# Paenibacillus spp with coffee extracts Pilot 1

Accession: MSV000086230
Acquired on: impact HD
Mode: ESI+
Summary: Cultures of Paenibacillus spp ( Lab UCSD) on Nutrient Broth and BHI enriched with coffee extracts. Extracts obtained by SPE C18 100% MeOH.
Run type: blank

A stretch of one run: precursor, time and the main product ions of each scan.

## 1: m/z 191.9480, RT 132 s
(138.0359,999)
(110.0368,228)
(123.0109,155)
(83.0203,61)
(109.0048,31)
(132.9287,28)
(69.0013,21)

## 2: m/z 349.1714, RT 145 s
(349.1723,999)
(98.9390,253)
(129.0710,107)
(329.0665,105)
(155.0531,94)
(197.1035,82)
(110.0359,82)
(195.0662,76)
(116.9543,76)
(327.1074,76)
(285.0971,73)
(120.0510,73)
(70.0238,67)
(193.1187,59)
(166.0730,57)
(265.0264,57)

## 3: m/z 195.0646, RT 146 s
(138.0358,999)
(110.0367,273)
(195.0643,201)
(123.0102,188)
(83.0213,93)
(132.9269,76)
(154.0452,59)
(109.0053,52)
(150.9402,44)
(70.0231,43)
(139.0385,36)
(69.0019,25)
(98.0227,25)

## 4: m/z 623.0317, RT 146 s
(540.0035,999)
(623.0316,761)
(477.9846,396)
(558.0149,316)
(475.9899,245)
(393.9621,240)
(455.9815,194)
(413.9700,160)
(415.9655,144)
(331.9419,132)
(351.9502,94)
(541.0054,90)
(289.9290,81)
(457.9781,75)
(353.9463,57)
(290.9137,52)
(125.9598,52)
(287.9322,51)

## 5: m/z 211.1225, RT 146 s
(154.0447,999)
(138.0972,783)
(70.0226,716)
(211.1219,614)
(183.1246,594)
(98.0230,336)
(114.0575,263)
(153.0379,235)
(132.9276,205)
(155.1273,181)
(155.0519,157)
(72.0005,126)
(150.9400,102)
(139.0988,95)
(127.0533,90)
(166.0957,90)
(86.0577,89)
(194.0920,75)

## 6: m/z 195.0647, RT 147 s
(138.0363,999)
(110.0367,270)
(195.0641,241)
(123.0099,162)
(83.0209,88)
(150.9402,60)
(109.0047,53)
(139.0375,53)
(154.0453,50)
(132.9285,50)
(124.0799,31)
(70.0233,30)
(69.0020,26)
(98.0233,25)
(142.9231,25)
(72.8957,20)

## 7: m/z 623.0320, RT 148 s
(540.0038,999)
(623.0312,786)
(477.9842,418)
(558.0150,353)
(393.9626,272)
(475.9888,244)
(455.9831,220)
(413.9691,153)
(331.9426,144)
(415.9654,141)
(541.0057,96)
(351.9500,93)
(289.9290,82)
(269.9208,55)
(457.9769,55)
(353.9447,52)
(373.9550,47)
(287.9323,47)

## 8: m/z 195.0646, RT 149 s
(138.0358,999)
(110.0366,271)
(195.0639,248)
(123.0100,148)
(83.0211,85)
(132.9270,64)
(109.0058,61)
(154.0459,44)
(150.9407,37)
(139.0392,34)
(98.0230,31)
(124.0803,25)
(70.0226,25)

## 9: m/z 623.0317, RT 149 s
(540.0033,999)
(623.0312,793)
(477.9846,405)
(558.0145,348)
(393.9625,248)
(475.9886,235)
(455.9818,223)
(413.9695,159)
(415.9651,152)
(331.9417,146)
(351.9497,109)
(541.0051,100)
(289.9286,85)
(457.9774,76)
(353.9456,54)
(290.9123,52)
(333.9378,48)
(291.9239,48)

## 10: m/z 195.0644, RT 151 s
(138.0357,999)
(110.0369,281)
(195.0643,225)
(123.0099,195)
(83.0209,85)
(132.9269,66)
(154.0450,60)
(109.0045,54)
(150.9415,48)
(70.0227,40)
(139.0384,37)
(98.0238,34)
(124.0795,23)

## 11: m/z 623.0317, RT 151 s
(540.0036,999)
(623.0312,827)
(477.9849,433)
(558.0146,345)
(475.9901,266)
(393.9620,251)
(455.9812,225)
(413.9696,171)
(415.9652,163)
(331.9419,147)
(351.9488,104)
(541.0063,102)
(289.9275,86)
(457.9776,84)
(269.9214,56)
(291.9243,53)
(373.9553,52)
(353.9458,52)

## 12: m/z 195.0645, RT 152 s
(138.0358,999)
(110.0367,287)
(195.0643,265)
(123.0098,197)
(83.0211,80)
(154.0451,59)
(109.0042,55)
(150.9397,55)
(139.0389,47)
(132.9270,43)
(70.0230,30)
(124.0802,26)

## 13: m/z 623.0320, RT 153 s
(540.0035,999)
(623.0314,784)
(477.9844,429)
(558.0150,356)
(475.9886,259)
(393.9626,240)
(455.9824,223)
(413.9698,166)
(415.9645,161)
(331.9413,125)
(541.0060,103)
(351.9493,95)
(289.9283,81)
(457.9777,64)
(269.9211,55)
(395.9594,54)
(353.9438,52)
(333.9379,52)

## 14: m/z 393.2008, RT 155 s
(393.1998,999)
(98.9397,255)
(136.0451,127)
(84.0399,120)
(110.0354,117)
(116.9507,109)
(166.0331,102)
(197.1022,93)
(129.0722,92)
(195.0650,90)
(216.9296,86)
(345.1195,84)
(120.0491,83)
(194.9767,79)
(274.9611,78)
(122.0327,71)
(112.0579,69)
(171.0512,67)

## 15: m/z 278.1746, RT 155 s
(98.9387,999)
(116.9522,385)
(191.0625,212)
(134.9652,138)
(105.0348,109)
(233.1126,108)
(155.0560,107)
(179.0586,96)
(218.0864,91)
(91.0162,82)
(178.0533,77)
(205.0799,75)
(176.9819,68)
(117.0351,66)
(204.0701,59)
(217.0813,59)
(129.0374,54)
(120.0459,52)

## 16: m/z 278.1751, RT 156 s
(98.9390,999)
(116.9518,368)
(191.0620,272)
(134.9662,195)
(117.0368,169)
(155.0572,161)
(84.0404,144)
(218.0881,132)
(205.0791,122)
(110.0393,113)
(152.9772,110)
(176.9642,106)
(105.0360,98)
(194.9768,94)
(86.0566,87)
(192.0673,83)
(195.0648,78)
(129.0693,74)

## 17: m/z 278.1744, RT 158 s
(98.9389,999)
(116.9527,458)
(191.0611,280)
(218.0879,196)
(205.0791,161)
(179.0587,152)
(134.9663,147)
(91.0162,147)
(155.0562,143)
(120.0467,140)
(178.0512,139)
(105.0354,134)
(278.1734,134)
(233.1131,124)
(117.0355,99)
(86.0565,91)
(138.0338,88)
(204.0698,85)

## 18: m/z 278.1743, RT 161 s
(98.9391,999)
(191.0611,334)
(116.9529,315)
(117.0365,294)
(155.0557,173)
(105.0350,167)
(203.0621,159)
(134.9672,155)
(179.0622,147)
(120.0480,143)
(218.0896,139)
(194.9771,135)
(205.0768,132)
(84.0411,131)
(110.0372,126)
(233.1119,122)
(91.0167,111)
(178.0519,106)

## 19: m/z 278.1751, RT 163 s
(98.9390,999)
(116.9521,438)
(134.9653,286)
(191.0639,213)
(233.1119,200)
(110.0365,182)
(218.0876,170)
(203.0622,159)
(105.0339,154)
(84.0419,141)
(117.0352,137)
(178.0542,131)
(176.9642,129)
(192.0667,124)
(179.0599,121)
(120.0471,101)
(152.9780,101)
(91.0185,99)

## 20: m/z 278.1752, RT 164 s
(98.9393,999)
(116.9517,377)
(110.0366,349)
(191.0636,283)
(105.0337,245)
(134.9665,209)
(233.1118,208)
(205.0783,198)
(218.0872,193)
(117.0352,184)
(176.9656,176)
(120.0478,168)
(155.0589,155)
(194.9782,134)
(129.0382,114)
(278.1720,110)
(84.0433,99)
(179.0606,94)

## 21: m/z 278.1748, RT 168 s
(98.9387,999)
(116.9526,414)
(191.0635,303)
(134.9665,201)
(105.0357,185)
(91.0155,175)
(233.1118,174)
(204.0702,171)
(155.0560,163)
(203.0610,150)
(179.0599,147)
(117.0364,144)
(218.0858,141)
(86.0578,103)
(84.0412,100)
(110.0369,100)
(176.9644,100)
(205.0763,94)

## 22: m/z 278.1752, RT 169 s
(98.9389,999)
(116.9516,361)
(191.0609,261)
(233.1112,215)
(110.0377,200)
(84.0417,183)
(91.0170,183)
(205.0784,170)
(117.0360,150)
(179.0617,146)
(155.0588,145)
(204.0708,142)
(218.0884,127)
(176.9654,123)
(134.9683,116)
(278.1749,116)
(115.0212,111)
(194.9768,111)

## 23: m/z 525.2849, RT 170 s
(525.2856,999)
(195.0634,152)
(327.1098,119)
(84.0410,113)
(155.0526,101)
(70.0238,98)
(129.0695,93)
(136.0427,91)
(98.9393,73)
(331.1111,69)
(110.0355,67)
(345.1184,63)
(112.0516,60)
(84.0042,56)
(120.0466,53)
(333.1298,52)
(72.0395,51)
(217.1098,51)

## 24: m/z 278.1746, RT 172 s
(98.9387,999)
(116.9519,604)
(191.0625,384)
(91.0168,250)
(134.9662,250)
(105.0348,229)
(179.0595,188)
(233.1138,178)
(117.0361,175)
(205.0777,175)
(110.0361,173)
(193.0756,165)
(218.0894,141)
(84.0411,113)
(115.0217,109)
(152.9779,91)
(129.0366,89)
(194.9907,85)

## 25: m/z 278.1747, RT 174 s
(98.9390,999)
(191.0629,424)
(116.9525,298)
(233.1145,235)
(117.0361,214)
(218.0870,174)
(178.0529,168)
(110.0367,164)
(155.0563,159)
(134.9669,153)
(84.0422,144)
(105.0351,112)
(120.0485,112)
(176.9657,112)
(192.0639,106)
(194.9894,105)
(91.0175,82)
(205.0775,79)

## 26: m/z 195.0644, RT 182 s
(138.0359,999)
(110.0367,262)
(195.0645,256)
(123.0100,155)
(83.0206,75)
(154.0461,46)
(109.0048,46)
(139.0384,36)
(69.0020,31)
(70.0227,27)
(132.9271,27)
(98.0242,27)
(150.9394,26)

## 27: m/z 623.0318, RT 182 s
(540.0032,999)
(623.0312,826)
(477.9840,396)
(558.0143,324)
(393.9626,233)
(475.9886,228)
(455.9824,207)
(413.9692,159)
(415.9648,140)
(331.9420,120)
(541.0057,102)
(351.9486,84)
(289.9279,70)
(457.9782,65)
(291.9230,45)
(333.9369,45)
(287.9336,44)
(395.9582,44)

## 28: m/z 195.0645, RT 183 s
(138.0358,999)
(110.0367,285)
(195.0637,248)
(123.0104,134)
(83.0208,72)
(154.0464,44)
(109.0044,43)
(139.0393,37)
(150.9398,31)
(132.9268,28)
(98.0235,28)
(69.0029,21)

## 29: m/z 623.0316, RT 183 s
(540.0031,999)
(623.0314,789)
(477.9839,393)
(558.0151,307)
(475.9888,222)
(393.9621,212)
(455.9816,207)
(413.9689,134)
(415.9652,126)
(331.9427,123)
(541.0060,95)
(351.9491,95)
(289.9284,76)
(457.9787,62)
(395.9592,46)
(373.9539,45)
(290.9125,44)
(287.9331,42)

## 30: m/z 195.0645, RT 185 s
(138.0357,999)
(110.0365,329)
(195.0642,264)
(123.0103,150)
(83.0207,72)
(109.0045,58)
(139.0391,42)
(154.0444,37)
(132.9273,32)
(70.0232,31)
(150.9402,31)
(69.0019,24)

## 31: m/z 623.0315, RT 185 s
(540.0033,999)
(623.0314,847)
(477.9850,392)
(558.0147,331)
(475.9889,232)
(393.9617,214)
(455.9810,204)
(413.9689,153)
(415.9649,144)
(331.9428,137)
(541.0044,100)
(351.9499,92)
(289.9297,68)
(457.9784,65)
(269.9206,52)
(291.9239,50)
(395.9563,49)
(290.9131,46)

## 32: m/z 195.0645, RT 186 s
(138.0359,999)
(110.0368,286)
(195.0645,242)
(123.0102,167)
(83.0210,67)
(139.0384,51)
(154.0445,47)
(109.0051,42)
(150.9404,34)
(132.9264,27)
(98.0239,25)
(97.0021,24)

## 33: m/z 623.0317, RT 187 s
(540.0035,999)
(623.0313,829)
(477.9846,397)
(558.0147,335)
(393.9619,261)
(475.9895,234)
(455.9818,220)
(413.9694,162)
(415.9652,147)
(331.9414,133)
(351.9492,97)
(541.0050,87)
(289.9277,67)
(457.9769,61)
(290.9130,58)
(353.9439,52)
(333.9378,49)
(329.9471,47)

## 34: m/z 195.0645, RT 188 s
(138.0359,999)
(110.0367,329)
(195.0640,262)
(123.0102,192)
(83.0208,79)
(109.0043,65)
(154.0459,48)
(70.0229,41)
(139.0390,34)
(98.0235,27)
(150.9413,23)
(132.9259,22)

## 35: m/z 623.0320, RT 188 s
(540.0035,999)
(623.0314,787)
(477.9845,389)
(558.0139,321)
(393.9622,241)
(475.9892,232)
(455.9809,207)
(413.9691,142)
(415.9647,135)
(331.9424,123)
(351.9492,103)
(541.0070,93)
(289.9288,74)
(457.9783,73)
(333.9378,50)
(373.9538,48)
(353.9436,46)
(291.9251,41)

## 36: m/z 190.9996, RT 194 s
(138.0359,999)
(110.0366,551)
(123.0103,253)
(83.0210,226)
(98.9388,96)
(109.0065,69)
(130.9710,57)
(84.0410,54)
(95.0240,48)
(93.0058,48)
(112.9563,43)
(127.9706,40)
(81.0054,40)

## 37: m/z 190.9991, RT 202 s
(138.0366,999)
(110.0360,627)
(123.0099,191)
(98.9381,121)
(83.0207,116)
(112.9563,78)
(84.0399,58)
(106.0281,44)
(98.0245,44)
(143.0454,43)

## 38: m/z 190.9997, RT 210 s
(138.0364,999)
(110.0363,419)
(123.0103,179)
(83.0213,161)
(98.9396,118)
(81.0038,87)
(70.0242,57)
(116.9511,49)
(152.9805,47)

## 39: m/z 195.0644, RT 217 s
(138.0359,999)
(110.0366,295)
(195.0642,258)
(123.0104,171)
(83.0208,90)
(109.0050,42)
(139.0388,34)
(154.0461,33)
(69.0023,28)
(70.0234,27)
(150.9403,24)
(98.0233,24)

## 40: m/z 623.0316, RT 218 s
(540.0034,999)
(623.0314,864)
(477.9846,388)
(558.0144,334)
(393.9620,250)
(475.9897,233)
(455.9817,207)
(413.9700,168)
(415.9647,141)
(331.9418,118)
(351.9500,97)
(541.0075,92)
(457.9773,73)
(289.9292,68)
(290.9121,55)
(125.9595,52)
(353.9447,46)
(329.9480,44)

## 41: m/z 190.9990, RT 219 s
(138.0367,999)
(110.0371,470)
(123.0112,278)
(83.0200,265)
(98.9379,143)
(109.0054,84)
(116.9529,65)
(69.0015,64)
(133.0415,64)
(112.9578,59)
(139.0412,57)
(130.9704,46)
(105.0340,45)

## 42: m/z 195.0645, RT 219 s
(138.0358,999)
(110.0366,251)
(195.0642,220)
(123.0103,157)
(83.0206,72)
(139.0387,47)
(109.0044,44)
(154.0456,37)
(70.0223,28)
(150.9404,23)

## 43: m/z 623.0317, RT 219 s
(540.0031,999)
(623.0314,829)
(477.9845,390)
(558.0142,331)
(393.9631,245)
(475.9892,230)
(455.9825,208)
(413.9692,150)
(415.9652,145)
(331.9421,141)
(541.0056,104)
(351.9492,92)
(289.9287,73)
(457.9778,68)
(353.9438,55)
(269.9200,54)
(329.9467,48)
(287.9327,47)

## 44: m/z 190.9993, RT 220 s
(138.0360,999)
(110.0361,407)
(123.0099,157)
(130.9695,121)
(83.0199,117)
(98.9394,91)
(111.0211,52)
(69.0018,41)
(82.0139,41)
(175.0392,38)

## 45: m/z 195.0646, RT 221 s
(138.0359,999)
(110.0368,285)
(195.0643,267)
(123.0102,170)
(83.0207,73)
(109.0052,63)
(154.0446,36)
(139.0379,32)
(70.0224,29)
(69.0021,28)
(98.0233,28)
(111.0210,20)

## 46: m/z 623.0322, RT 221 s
(540.0030,999)
(623.0308,832)
(477.9838,386)
(558.0142,325)
(393.9627,250)
(475.9890,232)
(455.9822,180)
(415.9643,156)
(413.9695,146)
(331.9417,109)
(541.0056,95)
(351.9494,94)
(289.9285,70)
(457.9787,67)
(290.9119,58)
(329.9444,52)
(269.9205,49)
(353.9454,49)

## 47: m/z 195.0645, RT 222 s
(138.0359,999)
(110.0367,301)
(195.0642,251)
(123.0098,189)
(83.0207,72)
(109.0046,50)
(139.0381,42)
(154.0463,34)
(70.0230,25)
(69.0025,25)
(98.0240,22)

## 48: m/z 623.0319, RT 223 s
(540.0032,999)
(623.0311,819)
(477.9843,401)
(558.0141,334)
(475.9880,236)
(393.9617,233)
(455.9822,201)
(415.9649,153)
(413.9696,142)
(331.9419,119)
(541.0043,97)
(351.9497,96)
(289.9283,87)
(457.9777,64)
(269.9200,52)
(353.9457,51)
(287.9333,43)
(333.9390,43)

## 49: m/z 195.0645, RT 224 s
(138.0357,999)
(110.0365,280)
(195.0639,240)
(123.0101,148)
(83.0210,85)
(109.0050,58)
(154.0456,45)
(98.0231,33)
(139.0384,32)
(69.0020,27)
(132.9281,22)

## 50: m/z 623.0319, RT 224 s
(540.0034,999)
(623.0306,812)
(477.9843,388)
(558.0150,325)
(393.9621,256)
(475.9885,220)
(455.9818,216)
(415.9649,156)
(413.9698,155)
(331.9415,121)
(351.9491,94)
(541.0064,90)
(289.9284,80)
(457.9776,68)
(287.9332,53)
(269.9198,49)
(329.9457,49)
(353.9448,47)

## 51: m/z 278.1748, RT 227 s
(191.0616,999)
(233.1130,670)
(218.0879,621)
(117.0365,604)
(205.0787,531)
(105.0346,494)
(91.0164,434)
(155.0576,400)
(179.0600,376)
(204.0699,310)
(178.0530,309)
(278.1741,300)
(203.0629,293)
(129.0381,255)
(192.0673,249)
(193.0773,168)
(115.0207,158)
(217.0798,117)

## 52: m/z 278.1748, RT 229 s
(191.0619,999)
(218.0880,640)
(117.0364,630)
(233.1130,611)
(105.0345,535)
(205.0787,526)
(91.0163,489)
(179.0599,381)
(155.0575,375)
(203.0632,358)
(178.0527,336)
(204.0704,336)
(192.0674,272)
(129.0382,244)
(278.1743,232)
(193.0767,152)
(115.0206,142)
(217.0804,141)

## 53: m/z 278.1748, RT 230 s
(191.0618,999)
(218.0879,688)
(117.0362,659)
(233.1130,579)
(105.0343,539)
(205.0782,521)
(91.0163,504)
(155.0578,394)
(203.0631,375)
(179.0604,357)
(204.0706,355)
(178.0525,319)
(192.0670,277)
(129.0381,249)
(278.1745,218)
(193.0767,154)
(115.0202,144)
(217.0803,131)

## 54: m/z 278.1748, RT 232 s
(191.0617,999)
(117.0365,738)
(218.0882,651)
(233.1127,621)
(205.0783,581)
(105.0344,574)
(91.0162,505)
(203.0632,376)
(155.0575,370)
(204.0703,360)
(179.0599,346)
(178.0527,343)
(192.0680,290)
(129.0386,236)
(278.1747,218)
(193.0769,153)
(115.0206,147)
(217.0802,133)

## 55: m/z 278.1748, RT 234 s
(191.0617,999)
(218.0878,649)
(117.0365,594)
(233.1130,527)
(105.0346,521)
(205.0786,512)
(91.0163,435)
(155.0574,358)
(203.0630,347)
(179.0596,330)
(204.0703,316)
(178.0526,299)
(192.0670,270)
(278.1742,237)
(129.0378,229)
(193.0769,164)
(115.0209,127)
(217.0802,111)

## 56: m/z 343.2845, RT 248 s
(240.2127,999)
(110.0357,131)
(183.1482,116)
(241.2186,107)
(84.0410,81)
(95.0495,74)
(74.8896,42)

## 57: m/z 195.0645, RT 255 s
(138.0357,999)
(110.0365,255)
(195.0644,249)
(123.0102,183)
(83.0208,103)
(109.0046,49)
(139.0372,45)
(111.0209,25)
(154.0439,24)

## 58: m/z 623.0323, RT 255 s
(540.0038,999)
(623.0323,805)
(477.9848,411)
(558.0148,346)
(393.9623,257)
(475.9893,231)
(455.9815,183)
(413.9684,166)
(331.9428,140)
(415.9657,126)
(351.9490,108)
(541.0054,102)
(289.9285,73)
(457.9781,66)
(269.9206,59)
(353.9456,53)
(290.9129,51)
(333.9377,49)

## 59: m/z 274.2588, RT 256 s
(274.2568,999)
(256.2459,260)
(88.0372,143)
(106.0532,91)
(105.0342,86)
(191.0638,75)
(117.0366,71)
(205.0798,70)
(218.0887,65)
(204.0725,53)
(91.0165,51)
(115.0209,46)
(257.2520,45)
(98.9389,44)
(155.0564,43)
(102.0571,39)
(70.0228,36)
(233.1090,36)

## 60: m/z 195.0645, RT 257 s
(138.0360,999)
(110.0368,277)
(195.0641,269)
(123.0105,174)
(83.0207,100)
(109.0049,65)
(139.0376,36)
(69.0028,27)
(154.0452,22)
(111.0208,20)

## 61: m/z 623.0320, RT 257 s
(540.0035,999)
(623.0311,829)
(477.9840,369)
(558.0145,339)
(393.9621,243)
(475.9901,222)
(455.9821,211)
(413.9695,150)
(415.9646,149)
(331.9417,141)
(351.9484,105)
(541.0076,88)
(289.9288,77)
(290.9121,60)
(457.9771,59)
(269.9209,53)
(373.9546,51)
(329.9459,50)

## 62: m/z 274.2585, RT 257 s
(274.2573,999)
(256.2467,156)
(191.0600,124)
(98.9393,119)
(178.0563,105)
(204.0683,96)
(155.0560,91)
(117.0348,84)
(218.0905,81)
(257.2476,74)
(233.1143,72)
(88.0372,71)
(110.0391,70)
(106.0499,60)
(179.0590,51)

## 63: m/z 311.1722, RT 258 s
(209.0951,999)
(153.0266,347)
(191.0831,156)
(98.9393,143)
(111.0087,129)
(237.0937,101)
(125.0274,89)
(181.0986,79)
(163.0836,72)
(210.0999,58)
(116.9508,43)
(195.0764,43)
(125.0634,38)
(145.0704,38)
(107.0160,36)
(111.0449,27)
(211.1001,27)

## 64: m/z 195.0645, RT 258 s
(138.0360,999)
(110.0368,269)
(195.0641,237)
(123.0099,146)
(83.0207,77)
(139.0379,44)
(109.0056,41)
(154.0451,28)
(70.0235,23)
(132.9274,21)
(69.0019,20)

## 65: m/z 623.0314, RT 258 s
(540.0039,999)
(623.0320,800)
(477.9847,393)
(558.0151,320)
(475.9890,252)
(393.9624,226)
(455.9823,210)
(413.9698,174)
(415.9657,156)
(331.9427,132)
(541.0050,99)
(351.9492,99)
(289.9281,81)
(457.9771,72)
(269.9212,59)
(353.9458,56)
(333.9383,55)
(290.9128,53)

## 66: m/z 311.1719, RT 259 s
(209.0959,999)
(153.0261,313)
(191.0826,214)
(155.0535,139)
(210.1016,135)
(237.0921,130)
(111.0097,125)
(98.9396,120)
(181.0977,112)
(163.0844,78)
(110.0371,61)
(181.0259,59)
(95.0494,50)
(134.9682,50)
(116.9539,39)
(117.9540,37)
(151.0465,37)

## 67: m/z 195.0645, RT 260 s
(138.0359,999)
(110.0366,286)
(195.0639,253)
(123.0103,175)
(83.0212,90)
(139.0392,44)
(109.0049,37)
(154.0455,35)
(69.0015,24)
(70.0221,20)

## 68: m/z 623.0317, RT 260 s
(540.0039,999)
(623.0316,831)
(477.9845,392)
(558.0141,334)
(475.9890,253)
(393.9623,249)
(455.9819,185)
(413.9701,153)
(415.9647,136)
(331.9414,125)
(541.0052,96)
(351.9481,89)
(289.9292,80)
(457.9767,60)
(353.9443,50)
(287.9332,47)
(269.9207,46)
(291.9241,44)

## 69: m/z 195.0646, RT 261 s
(138.0359,999)
(110.0365,246)
(195.0640,246)
(123.0105,169)
(83.0205,70)
(139.0400,43)
(109.0048,40)
(154.0447,23)
(124.0795,21)
(69.0024,20)

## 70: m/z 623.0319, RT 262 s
(540.0038,999)
(623.0316,799)
(477.9846,410)
(558.0145,351)
(393.9614,254)
(475.9891,241)
(455.9818,208)
(413.9690,158)
(415.9640,146)
(331.9421,136)
(541.0056,107)
(351.9499,107)
(289.9296,77)
(457.9784,71)
(353.9450,56)
(290.9138,56)
(287.9325,51)
(333.9373,49)

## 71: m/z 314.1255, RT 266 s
(268.0798,999)
(269.0818,141)
(184.0879,124)
(212.0859,107)
(286.0915,62)
(213.0909,56)
(98.9405,43)
(114.0563,38)
(274.9554,35)
(129.0714,35)
(84.0397,32)
(116.9519,31)
(115.0533,26)
(109.0678,25)

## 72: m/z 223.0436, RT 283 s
(208.9902,999)
(190.9777,642)
(207.0104,587)
(209.9897,157)
(210.9879,124)
(191.9799,100)
(169.0089,92)
(196.9537,88)
(208.0118,70)
(170.9884,48)
(150.9970,47)
(194.9703,40)
(73.0057,35)
(188.9953,34)
(214.9639,33)
(192.9771,31)
(198.9691,30)
(163.0342,29)

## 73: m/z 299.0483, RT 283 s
(283.0154,999)
(266.9842,752)
(299.0477,615)
(225.0227,398)
(265.0025,363)
(281.0352,235)
(248.9697,234)
(267.9826,150)
(284.0168,135)
(73.0043,119)
(207.0100,119)
(285.0124,94)
(227.0037,87)
(268.9766,86)
(208.9890,73)
(228.9831,60)
(226.0229,56)
(282.0334,51)

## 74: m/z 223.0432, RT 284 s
(208.9904,999)
(190.9779,460)
(207.0109,412)
(209.9918,149)
(169.0086,122)
(210.9892,118)
(191.9760,84)
(196.9533,72)
(73.0047,71)
(150.9932,69)
(178.9418,58)
(208.0110,54)
(214.9659,52)
(164.9551,51)
(162.9436,42)
(188.9951,40)
(176.9599,38)
(98.9407,35)
